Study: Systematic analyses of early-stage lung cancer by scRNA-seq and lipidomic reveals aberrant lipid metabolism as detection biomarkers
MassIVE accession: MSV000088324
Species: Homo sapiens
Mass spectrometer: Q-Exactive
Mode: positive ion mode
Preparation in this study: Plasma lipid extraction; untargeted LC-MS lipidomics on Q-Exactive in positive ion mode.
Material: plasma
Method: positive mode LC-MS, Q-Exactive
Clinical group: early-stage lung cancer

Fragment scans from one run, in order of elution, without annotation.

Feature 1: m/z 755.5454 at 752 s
mz <- c(60.082, 86.097, 104.108, 125.000, 184.074, 185.077, 737.537, 738.537)
i <- c(33, 190, 41, 101, 999, 26, 96, 23)

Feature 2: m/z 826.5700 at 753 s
mz <- c(60.082, 86.097, 125.000, 184.074, 185.077, 826.574)
i <- c(33, 171, 100, 999, 30, 112)

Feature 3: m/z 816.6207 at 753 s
mz <- c(60.082, 86.097, 125.000, 184.074, 185.077, 758.571, 759.574)
i <- c(27, 139, 73, 999, 24, 141, 38)

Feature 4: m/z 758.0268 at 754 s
mz <- c(60.082, 86.097, 125.000, 184.074)
i <- c(36, 194, 100, 999)

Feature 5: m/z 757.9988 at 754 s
mz <- c(60.082, 86.097, 125.000, 184.074)
i <- c(33, 191, 103, 999)

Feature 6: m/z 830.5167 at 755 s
mz <- c(60.082, 86.097, 125.000, 184.074, 185.077, 830.525)
i <- c(35, 200, 113, 999, 41, 74)

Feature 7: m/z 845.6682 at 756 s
mz <- c(60.082, 86.097, 125.000, 184.074, 185.077, 186.079, 758.568, 759.574, 786.597, 787.601)
i <- c(30, 179, 113, 999, 117, 45, 91, 21, 64, 36)

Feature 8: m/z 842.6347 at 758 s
mz <- c(60.082, 86.097, 125.000, 184.074, 185.077, 784.586, 785.590)
i <- c(39, 193, 102, 999, 39, 129, 40)

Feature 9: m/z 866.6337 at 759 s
mz <- c(60.082, 86.097, 125.000, 184.074, 185.077, 808.586, 809.592)
i <- c(34, 162, 87, 999, 37, 137, 43)

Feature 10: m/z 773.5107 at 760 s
mz <- c(60.082, 67.055, 69.071, 81.071, 83.086, 86.097, 95.086, 104.107, 109.102, 125.000, 139.016, 184.074, 185.077, 198.089, 385.273, 405.277, 406.281, 407.275)
i <- c(47, 38, 26, 46, 21, 232, 41, 21, 26, 103, 47, 999, 45, 177, 22, 35, 22, 50)

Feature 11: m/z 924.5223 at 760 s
mz <- c(86.097, 125.000, 184.074, 185.077, 924.526)
i <- c(194, 109, 999, 57, 125)

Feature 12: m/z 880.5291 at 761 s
mz <- c(86.097, 91.930, 104.108, 125.000, 184.074, 185.077, 880.531)
i <- c(185, 41, 22, 111, 999, 54, 47)

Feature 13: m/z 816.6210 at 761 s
mz <- c(60.082, 86.097, 125.000, 184.074, 185.077, 758.570, 759.573)
i <- c(34, 167, 89, 999, 24, 149, 43)

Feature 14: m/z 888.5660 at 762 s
mz <- c(86.097, 125.000, 184.074, 185.077, 830.522, 831.522)
i <- c(165, 83, 999, 52, 170, 47)

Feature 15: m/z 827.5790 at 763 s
mz <- c(60.082, 86.097, 125.000, 184.074, 185.077, 198.090, 827.575)
i <- c(44, 201, 116, 999, 73, 21, 43)

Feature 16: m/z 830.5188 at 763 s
mz <- c(60.082, 86.097, 125.000, 184.074, 185.077, 830.525)
i <- c(37, 199, 104, 999, 30, 75)

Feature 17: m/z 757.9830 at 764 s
mz <- c(60.082, 86.097, 125.000, 184.074)
i <- c(32, 160, 93, 999)

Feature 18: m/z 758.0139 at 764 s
mz <- c(60.082, 86.097, 125.000, 184.074)
i <- c(37, 180, 94, 999)

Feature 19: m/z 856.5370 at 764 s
mz <- c(60.082, 86.097, 125.000, 184.074, 185.077, 784.588, 797.596, 856.537)
i <- c(30, 186, 101, 999, 52, 26, 21, 35)

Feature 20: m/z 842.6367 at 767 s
mz <- c(60.082, 86.097, 125.000, 184.074, 185.078, 784.586, 785.589)
i <- c(31, 162, 87, 999, 27, 161, 55)

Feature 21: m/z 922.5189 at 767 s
mz <- c(86.097, 91.929, 125.000, 184.074, 185.077, 922.528)
i <- c(201, 27, 129, 999, 27, 132)

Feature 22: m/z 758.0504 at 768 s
mz <- c(60.082, 86.097, 125.000, 184.074)
i <- c(36, 164, 85, 999)

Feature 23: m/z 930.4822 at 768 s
mz <- c(86.097, 125.000, 184.074, 185.077, 930.474)
i <- c(257, 127, 999, 72, 77)

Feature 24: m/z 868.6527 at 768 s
mz <- c(86.097, 125.000, 184.074, 185.077, 809.591, 810.601, 811.607)
i <- c(169, 89, 999, 47, 22, 121, 34)

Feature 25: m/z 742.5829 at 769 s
mz <- c(60.082, 86.097, 125.000, 184.074, 185.077, 601.520, 742.575)
i <- c(38, 200, 112, 999, 22, 52, 66)

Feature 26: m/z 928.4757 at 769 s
mz <- c(71.074, 86.097, 91.934, 98.985, 125.000, 184.074, 185.077, 928.474)
i <- c(21, 202, 20, 25, 145, 999, 63, 108)

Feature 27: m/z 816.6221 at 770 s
mz <- c(60.082, 86.097, 125.000, 184.074, 185.078, 758.571, 759.575)
i <- c(30, 165, 84, 999, 25, 142, 28)

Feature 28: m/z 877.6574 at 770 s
mz <- c(86.097, 91.930, 104.107, 125.000, 146.982, 184.074, 185.077, 818.609, 819.608)
i <- c(207, 35, 22, 101, 20, 999, 43, 32, 33)

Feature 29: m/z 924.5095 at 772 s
mz <- c(86.097, 91.933, 104.107, 125.000, 184.074, 185.077, 544.339, 856.584, 892.474)
i <- c(207, 26, 23, 111, 999, 37, 43, 30, 27)

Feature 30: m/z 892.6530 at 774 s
mz <- c(86.097, 125.000, 184.074, 185.077, 834.602, 835.603)
i <- c(181, 100, 999, 20, 154, 49)

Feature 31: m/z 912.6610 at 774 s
mz <- c(86.097, 91.934, 125.000, 184.074, 185.077, 854.603)
i <- c(193, 62, 94, 999, 36, 160)

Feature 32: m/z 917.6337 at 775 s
mz <- c(86.097, 91.930, 125.000, 184.074, 185.078, 858.537, 859.540, 860.619, 899.608, 917.630)
i <- c(181, 37, 125, 999, 46, 25, 32, 25, 24, 26)

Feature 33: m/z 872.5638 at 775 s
mz <- c(71.074, 86.097, 87.101, 91.933, 125.000, 184.074, 185.078, 186.078, 198.091, 332.996, 419.450, 448.481, 641.667, 712.200, 861.454, 866.214, 872.562)
i <- c(24, 279, 24, 26, 123, 999, 185, 40, 21, 21, 24, 21, 24, 22, 23, 22, 112)

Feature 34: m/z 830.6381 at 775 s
mz <- c(60.082, 86.097, 125.000, 184.074, 185.077, 772.588, 773.587)
i <- c(31, 183, 102, 999, 35, 59, 20)

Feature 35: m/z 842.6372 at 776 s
mz <- c(60.082, 86.097, 104.107, 125.000, 184.074, 185.078, 784.586, 785.588)
i <- c(30, 148, 20, 83, 999, 37, 162, 47)

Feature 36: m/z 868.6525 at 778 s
mz <- c(86.097, 125.000, 184.074, 185.077, 810.601, 811.605)
i <- c(159, 96, 999, 28, 149, 43)

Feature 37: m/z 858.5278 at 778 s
mz <- c(60.082, 86.097, 91.931, 125.000, 146.982, 184.074, 185.077, 858.534)
i <- c(36, 226, 25, 123, 42, 999, 84, 61)

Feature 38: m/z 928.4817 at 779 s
mz <- c(71.074, 86.097, 91.932, 125.000, 184.074, 185.076, 928.473)
i <- c(23, 176, 59, 131, 999, 47, 105)

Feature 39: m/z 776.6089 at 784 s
mz <- c(60.082, 69.071, 81.071, 86.097, 95.086, 125.000, 139.016, 184.074, 185.077, 186.079, 198.090, 199.094, 387.289, 635.547, 776.616)
i <- c(43, 36, 41, 207, 44, 103, 56, 999, 88, 32, 235, 50, 37, 30, 112)

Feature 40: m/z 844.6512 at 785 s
mz <- c(60.082, 86.097, 125.000, 184.074, 185.077, 786.602, 787.607)
i <- c(35, 191, 99, 999, 28, 128, 32)
